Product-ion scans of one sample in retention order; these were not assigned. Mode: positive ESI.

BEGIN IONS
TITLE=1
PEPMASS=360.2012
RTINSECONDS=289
105.033 319
107.084 59
163.075 999
164.079 213
170.092 66
257.941 59
300.995 61
327.221 61
330.178 59
358.225 257
END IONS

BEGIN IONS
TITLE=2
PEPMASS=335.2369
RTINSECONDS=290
105.070 446
109.066 446
125.088 482
149.059 714
150.064 999
159.066 571
247.173 446
273.215 500
316.286 910
333.204 589
END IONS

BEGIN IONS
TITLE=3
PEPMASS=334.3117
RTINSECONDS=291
105.036 193
149.060 999
150.063 206
157.108 105
175.107 123
269.171 114
299.197 131
316.284 315
317.288 140
332.319 123
END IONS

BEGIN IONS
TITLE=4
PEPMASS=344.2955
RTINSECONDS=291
97.097 66
105.034 374
106.039 69
153.097 71
163.075 999
164.078 100
185.140 74
285.148 71
291.193 124
311.217 82
END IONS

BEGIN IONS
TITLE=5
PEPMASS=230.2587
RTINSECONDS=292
123.118 279
137.064 247
141.123 268
149.060 999
155.071 258
209.061 279
209.101 312
212.240 558
213.241 430
228.264 344
END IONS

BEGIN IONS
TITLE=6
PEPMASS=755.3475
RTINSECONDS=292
133.103 707
143.088 926
170.105 828
195.118 975
311.209 707
395.254 731
439.266 780
455.202 828
543.868 804
721.419 999
END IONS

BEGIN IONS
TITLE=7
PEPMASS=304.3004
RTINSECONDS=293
171.102 243
191.110 321
219.094 226
249.181 295
256.118 252
256.267 295
263.086 235
267.201 226
268.260 982
286.275 999
END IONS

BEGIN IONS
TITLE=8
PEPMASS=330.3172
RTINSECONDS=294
105.035 231
109.102 54
147.114 63
149.059 999
150.064 67
174.994 57
264.270 89
265.211 60
294.279 383
312.288 104
END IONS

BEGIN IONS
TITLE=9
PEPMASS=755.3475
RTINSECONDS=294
107.085 799
129.068 960
157.101 999
163.078 699
167.085 779
169.101 760
193.102 820
229.155 679
314.185 620
395.180 660
END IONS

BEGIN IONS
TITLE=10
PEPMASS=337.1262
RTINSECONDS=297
105.031 279
121.104 259
143.093 288
154.097 250
209.043 240
214.180 231
250.885 307
257.131 279
321.111 259
335.217 999
END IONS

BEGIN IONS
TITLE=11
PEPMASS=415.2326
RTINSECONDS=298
119.043 84
119.085 999
143.107 84
179.060 84
277.143 102
281.070 84
307.132 102
310.108 84
357.204 88
379.240 113
END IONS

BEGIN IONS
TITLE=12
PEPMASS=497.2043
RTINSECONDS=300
255.148 342
261.112 999
262.117 513
267.155 539
277.199 355
285.125 381
303.082 381
337.119 434
437.281 368
461.328 381
END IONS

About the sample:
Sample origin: Homo sapiens
Acquired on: maXis
Preparation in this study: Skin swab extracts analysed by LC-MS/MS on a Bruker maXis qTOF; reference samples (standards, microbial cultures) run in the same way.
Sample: material: skin swab
Dataset: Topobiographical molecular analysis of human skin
